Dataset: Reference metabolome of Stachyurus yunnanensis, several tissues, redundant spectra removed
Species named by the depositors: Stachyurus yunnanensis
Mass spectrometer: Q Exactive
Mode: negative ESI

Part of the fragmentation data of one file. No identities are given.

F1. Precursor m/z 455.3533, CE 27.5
69.9906|8
407.3332|8
455.3534|999

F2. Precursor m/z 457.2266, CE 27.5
99.9258|68
100.9337|472
101.9340|22
115.9209|999
116.9209|45
116.9288|76
132.9240|10
172.9549|93
409.2041|19
457.2281|53

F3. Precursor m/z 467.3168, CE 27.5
422.9993|5
467.3169|999

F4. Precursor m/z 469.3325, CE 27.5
69.9002|7
423.3252|5
425.0166|11
469.3326|999

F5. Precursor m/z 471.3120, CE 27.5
425.3065|7
471.3111|999

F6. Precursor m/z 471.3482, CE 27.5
98.2265|11
407.3332|7
471.3482|999

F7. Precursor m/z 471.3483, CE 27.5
59.0137|12
69.0741|31
471.3483|999

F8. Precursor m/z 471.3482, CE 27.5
471.3482|999

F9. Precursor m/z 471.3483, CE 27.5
69.9166|7
471.3481|999

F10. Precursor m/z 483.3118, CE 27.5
437.3073|6
439.3247|16
440.3242|5
483.3117|999

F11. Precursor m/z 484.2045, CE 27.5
61.9883|999
124.0168|11

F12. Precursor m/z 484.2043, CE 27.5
61.9884|999

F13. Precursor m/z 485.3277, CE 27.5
485.3275|999

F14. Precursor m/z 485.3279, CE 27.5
71.0505|14
391.3006|20
485.3277|999

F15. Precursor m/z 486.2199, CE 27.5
61.9884|999
125.0250|12
169.0148|14

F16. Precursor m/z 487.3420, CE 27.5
409.3116|7
487.3432|999

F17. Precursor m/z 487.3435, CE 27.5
69.8376|11
487.3434|999

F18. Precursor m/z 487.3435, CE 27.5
70.9601|5
487.3435|999

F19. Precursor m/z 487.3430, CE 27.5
409.3124|6
487.3432|999

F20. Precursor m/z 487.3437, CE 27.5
421.3108|13
469.3333|11
487.3431|999

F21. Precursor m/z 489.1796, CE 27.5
78.9591|592
96.9697|73
136.9179|43
150.9803|15
152.9960|999
153.9998|11
171.0066|40
210.9545|30
253.2178|19
431.2202|190
431.2756|14
432.2241|15
489.1785|109

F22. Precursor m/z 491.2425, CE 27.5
71.0144|272
81.0695|255
125.0974|541
171.1034|462
204.0412|303
207.1039|318
209.1181|999
217.1240|407
312.0604|257
373.2393|334
447.2761|560
473.2521|522

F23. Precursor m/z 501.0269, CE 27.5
59.0138|799
157.0357|30
159.0157|12
174.9926|259
201.0257|329
202.0278|18
217.0031|999
218.0070|16
292.9632|10
343.0367|14
359.0148|582
360.0178|39

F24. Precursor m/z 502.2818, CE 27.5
59.0138|581
61.9882|480
85.9898|171
125.0246|226
137.0253|194
169.0146|233
298.8806|175
500.1553|190
502.2789|999

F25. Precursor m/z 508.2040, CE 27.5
59.0138|28
61.9883|999

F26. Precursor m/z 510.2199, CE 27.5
59.0138|13
61.9883|999
434.1746|14
478.1654|10

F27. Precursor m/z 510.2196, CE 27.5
61.9884|999
69.2295|13

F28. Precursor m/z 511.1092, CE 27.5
107.0140|148
123.0090|156
124.0167|103
125.0246|725
135.0454|297
137.0246|73
151.0038|78
169.0144|999
182.0222|110
197.0456|90
313.0570|474
449.1122|70
467.1200|87
511.1046|716

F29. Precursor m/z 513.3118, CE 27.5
55.0691|15
59.0137|13
60.0050|13
272.1490|15
289.9985|15
446.9188|14
449.6569|19
455.3533|704
456.3528|48
513.3106|999

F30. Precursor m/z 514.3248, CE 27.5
61.9883|999
